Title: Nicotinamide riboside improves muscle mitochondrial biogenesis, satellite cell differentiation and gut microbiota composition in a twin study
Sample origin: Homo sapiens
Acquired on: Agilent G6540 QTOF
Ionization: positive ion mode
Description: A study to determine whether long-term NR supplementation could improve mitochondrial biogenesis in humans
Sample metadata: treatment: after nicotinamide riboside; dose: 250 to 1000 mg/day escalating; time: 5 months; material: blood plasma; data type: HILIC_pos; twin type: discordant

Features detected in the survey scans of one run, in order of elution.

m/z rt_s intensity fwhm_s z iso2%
304.213 115 5.9e2 6 - -
283.176 115 5.5e2 32 - -
157.071 115 5.2e2 4 - -
536.334 115 4.6e2 5 - -
343.297 115 4.3e2 2 - -
340.348 115 4.3e2 7 - -
364.307 115 4.1e2 10 - -
626.302 116 1.9e3 4 1 -
396.356 116 5.5e2 7 - -
200.165 116 5.3e2 9 - -
386.122 116 4.5e2 7 - -
309.298 117 5.8e2 18 - -
267.173 117 4.3e2 9 - -
313.154 117 1.4e3 4 - -
337.145 117 1.1e3 5 - -
175.079 117 1.0e3 3 - -
372.271 117 4.6e2 7 - -
136.050 117 4.3e2 8 - -
148.111 117 4.1e2 10 - -
224.129 117 3.9e2 6 - -
346.132 117 3.8e2 9 - -
112.040 118 9.9e2 4 - -
542.318 118 5.5e2 6 - -
256.225 118 4.8e2 7 - -
530.321 118 4.8e2 6 - -
564.248 118 9.8e2 4 1 -
1051.575 118 9.2e2 4 - -
206.118 118 6.7e2 4 - -
541.448 118 5.7e2 35 - -
344.210 118 5.0e2 4 - -
289.292 118 4.9e2 4 - -
515.411 118 4.8e2 18 - -
565.566 119 8.7e2 65 - -
199.129 119 6.7e2 15 - -
570.257 119 6.4e2 5 - -
262.251 119 5.6e2 3 - -
155.117 119 5.0e2 26 - -
172.097 119 4.2e2 11 - -
435.177 119 4.1e2 6 - -
1073.560 119 4.0e2 2 - -
